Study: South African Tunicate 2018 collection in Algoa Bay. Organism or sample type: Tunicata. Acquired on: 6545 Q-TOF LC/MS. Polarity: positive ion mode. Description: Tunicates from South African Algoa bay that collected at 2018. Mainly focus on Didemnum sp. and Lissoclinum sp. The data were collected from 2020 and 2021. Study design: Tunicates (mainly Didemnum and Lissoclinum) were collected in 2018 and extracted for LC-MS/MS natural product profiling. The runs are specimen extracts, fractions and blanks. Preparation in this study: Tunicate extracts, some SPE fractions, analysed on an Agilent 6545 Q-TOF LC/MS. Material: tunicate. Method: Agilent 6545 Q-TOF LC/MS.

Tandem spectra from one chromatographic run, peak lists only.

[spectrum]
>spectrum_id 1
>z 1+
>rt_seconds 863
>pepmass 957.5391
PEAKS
147.0630:215
283.0172:411
286.9897:1000
287.0703:31
287.3294:26
333.1106:35
481.2598:53
530.3015:190
584.3733:150
618.3744:139
694.3519:40
708.0173:33
718.2950:164
795.4886:197
802.8815:44
877.4197:59
877.6833:45
919.8893:85
945.4112:63
957.5460:697

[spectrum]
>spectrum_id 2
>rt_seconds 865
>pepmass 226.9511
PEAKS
55.0539:115
90.9772:1000
91.9779:288
114.0906:175
183.1702:115

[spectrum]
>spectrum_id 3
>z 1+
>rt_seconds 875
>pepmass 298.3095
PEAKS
109.1017:31
239.7909:171
240.1521:157
241.2681:117
281.1387:21
298.3075:1000

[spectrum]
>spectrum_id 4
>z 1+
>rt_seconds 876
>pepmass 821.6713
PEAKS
184.0730:1000
185.0772:151
360.1292:19
604.2722:109
740.4502:32
805.8566:78
821.6781:452

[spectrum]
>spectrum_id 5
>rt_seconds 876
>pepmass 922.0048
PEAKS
309.1861:234
473.0240:102
529.3176:223
826.1116:45
856.5087:362
877.5844:102
878.3218:106
892.4504:160
894.9503:28
907.4380:20
922.0118:1000

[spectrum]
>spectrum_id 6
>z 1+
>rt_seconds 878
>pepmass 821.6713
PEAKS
184.0727:1000
185.0777:62
303.1756:66
549.7298:24
804.3912:25
818.9518:26
821.6693:590

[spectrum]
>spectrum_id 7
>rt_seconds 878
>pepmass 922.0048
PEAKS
607.2661:58
635.3636:89
754.8522:35
807.3580:32
875.4445:20
892.0351:122
906.5032:16
913.5541:48
915.5104:22
917.4973:94
922.0079:1000

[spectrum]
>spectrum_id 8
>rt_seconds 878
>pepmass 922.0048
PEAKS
121.0977:345
184.0679:270
331.9054:96
337.1187:181
533.3235:134
659.1981:175
784.5168:117
789.8292:46
789.9865:97
794.6432:111
818.5818:222
860.5789:29
899.9092:87
922.0157:1000

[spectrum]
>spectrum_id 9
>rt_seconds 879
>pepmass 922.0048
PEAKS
86.0959:666
104.1052:514
137.1386:77
163.0162:1000
184.0727:635
223.9563:53
321.9234:199
341.9337:520
351.1950:160
381.2302:207
410.1331:393
414.2322:134
507.2543:83
581.8896:264
628.4383:283
655.9631:250
677.9684:496
679.0996:76
680.7845:313
789.9854:75
790.8354:32
790.9920:374
922.0095:896

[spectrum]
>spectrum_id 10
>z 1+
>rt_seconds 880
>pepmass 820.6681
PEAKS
71.0841:301
166.0595:264
184.0723:1000
184.1688:38
185.0772:420
207.1234:78
461.7513:50
637.5509:103
639.5311:17
706.3170:31
776.6039:72
806.5784:80
811.4954:109

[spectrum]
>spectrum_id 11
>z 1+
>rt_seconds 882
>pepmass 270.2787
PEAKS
90.9774:29
153.1259:211
182.1063:94
226.1080:150
270.2769:1000

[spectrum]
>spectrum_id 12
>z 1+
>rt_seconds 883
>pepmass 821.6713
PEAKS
125.0000:205
184.0733:1000
185.0763:109
408.1642:44
687.6919:203
803.2755:92
807.4567:82
821.6749:275

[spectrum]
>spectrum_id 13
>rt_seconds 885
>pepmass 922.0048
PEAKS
866.6452:269
877.5754:118
922.0037:1000

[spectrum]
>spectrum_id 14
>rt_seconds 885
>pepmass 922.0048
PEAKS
72.0800:582
221.9436:162
237.9760:231
238.9948:285
246.9198:167
248.9207:160
251.1313:80
321.9276:401
341.9337:306
454.9403:157
525.9482:40
544.9651:46
565.9558:164
675.9880:224
677.9786:377
678.3555:69
718.1693:128
764.3571:456
769.9836:231
790.0068:394
791.0015:162
922.0125:1000

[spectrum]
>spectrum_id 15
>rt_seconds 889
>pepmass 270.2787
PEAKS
99.9326:1000
181.8453:289
244.2116:134
270.2753:961

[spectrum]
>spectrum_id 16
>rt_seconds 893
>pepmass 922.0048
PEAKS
117.0900:218
586.1176:100
834.8621:72
841.9086:54
843.7396:29
857.5845:42
864.8768:52
877.9240:119
884.2995:78
922.0056:1000

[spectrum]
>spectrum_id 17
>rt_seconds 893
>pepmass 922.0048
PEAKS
116.0179:650
166.0249:105
175.9926:290
229.9207:107
250.9173:146
489.0343:41
543.9545:218
545.9558:104
565.9621:252
675.9839:137
677.9764:1000
678.9909:73
789.9910:522
790.9941:246
922.0123:573

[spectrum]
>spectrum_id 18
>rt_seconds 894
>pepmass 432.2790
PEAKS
87.0466:141
89.0595:1000
111.0670:383
133.0635:174
133.0846:549
162.9586:16
177.1147:116
178.1573:66
258.8281:113
298.7732:76
305.8158:172
315.8639:102
371.2219:71
388.1248:152
415.2542:387
415.3141:16

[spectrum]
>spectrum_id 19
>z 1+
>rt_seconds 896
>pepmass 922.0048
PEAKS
922.0052:1000
922.0868:81
922.2025:264
922.2603:149

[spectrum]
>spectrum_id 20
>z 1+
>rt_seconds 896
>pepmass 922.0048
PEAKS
67.0546:325
90.9754:345
166.0250:233
229.9212:170
236.9586:77
259.0624:48
381.9477:223
431.9498:171
454.9403:57
457.7245:268
545.9578:179
552.6029:162
609.9487:101
622.4570:158
627.9661:72
655.9812:86
657.9666:537
657.9956:110
677.9722:401
748.4587:21
789.9843:497
790.9926:145
791.9987:43
808.2909:114
917.0806:76
922.0100:1000

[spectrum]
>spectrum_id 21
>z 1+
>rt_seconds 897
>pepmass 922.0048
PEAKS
167.9372:156
209.2443:33
785.3334:44
875.6010:15
889.4839:22
922.0097:1000

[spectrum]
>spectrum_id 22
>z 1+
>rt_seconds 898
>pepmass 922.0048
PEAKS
171.0998:186
187.9540:42
656.9517:29
677.9681:14
683.3171:55
739.5043:69
769.9836:34
789.9822:141
798.5057:18
922.0079:1000

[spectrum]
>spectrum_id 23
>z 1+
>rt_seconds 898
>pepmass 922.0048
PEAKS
115.0543:205
229.9080:52
267.0426:117
277.9182:80
320.9233:59
389.9412:95
429.0875:33
453.9498:146
454.9260:253
478.7182:47
514.5898:45
533.1221:47
543.9572:60
563.9657:171
565.9575:131
591.5941:288
675.9619:22
677.9749:150
678.0314:134
678.9577:106
769.9658:149
789.9774:476
790.9918:110
922.0003:1000

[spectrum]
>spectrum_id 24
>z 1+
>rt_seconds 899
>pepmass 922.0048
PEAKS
779.4724:45
827.4768:24
858.5922:58
860.4950:74
875.5627:118
877.3271:14
922.0077:1000

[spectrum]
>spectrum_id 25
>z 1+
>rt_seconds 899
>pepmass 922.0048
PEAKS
259.9266:142
319.9348:110
337.7889:236
677.9817:36
740.3624:61
889.9269:114
922.0085:1000

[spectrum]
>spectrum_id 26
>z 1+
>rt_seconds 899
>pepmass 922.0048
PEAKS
72.0824:59
100.9459:145
129.9392:46
228.9140:183
229.9212:52
238.9562:80
247.9311:109
262.9641:210
270.9188:283
319.9250:83
341.9402:66
359.9462:133
451.9434:148
481.7859:36
515.9711:135
565.9576:754
566.9407:105
578.5245:102
637.9593:86
677.9773:331
678.9722:186
789.9906:460
790.9918:151
791.9894:69
922.0089:1000

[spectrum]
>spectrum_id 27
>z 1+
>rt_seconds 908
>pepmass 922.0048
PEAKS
185.1211:17
199.1244:51
655.9723:31
656.0346:7
677.9677:32
706.5381:82
789.9855:78
922.0062:1000

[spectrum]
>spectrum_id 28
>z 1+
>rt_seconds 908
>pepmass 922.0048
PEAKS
220.9605:221
227.9258:40
229.9239:147
248.9995:157
250.9107:104
267.9985:35
279.9506:104
283.0159:254
301.9197:21
321.9303:151
332.9842:90
341.9337:26
361.9455:32
411.6836:92
431.9426:45
453.9477:45
495.1029:10
546.9682:99
565.9581:90
607.1976:74
655.9642:258
658.9683:27
677.9737:309
678.9808:100
789.9905:228
790.1710:18
810.9758:135
922.0079:1000

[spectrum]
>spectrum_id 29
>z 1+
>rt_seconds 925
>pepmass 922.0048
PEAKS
170.1322:45
229.9170:106
257.9494:85
320.9167:77
321.9359:70
454.9552:38
456.9438:55
545.9558:54
565.9688:55
626.4705:89
657.9761:43
677.9750:208
678.9457:46
789.9886:463
790.9872:83
922.0073:1000

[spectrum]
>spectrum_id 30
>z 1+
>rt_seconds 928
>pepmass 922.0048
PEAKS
362.7922:16
362.9291:20
433.9595:6
565.9557:22
614.0414:46
677.9686:89
745.4752:49
746.8348:84
789.9894:93
790.9913:56
922.0063:1000

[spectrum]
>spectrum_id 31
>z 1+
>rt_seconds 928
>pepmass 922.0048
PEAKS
65.0186:125
155.9805:209
238.9528:237
250.9106:108
321.9238:311
322.1290:25
350.9630:174
361.9397:257
453.9551:125
454.9265:194
523.9467:190
543.9500:160
564.9479:247
565.9539:135
566.9411:403
570.0636:47
604.6987:107
635.9679:127
677.9825:324
678.9766:162
682.4543:21
727.1543:62
789.9873:559
791.0015:70
922.0043:1000
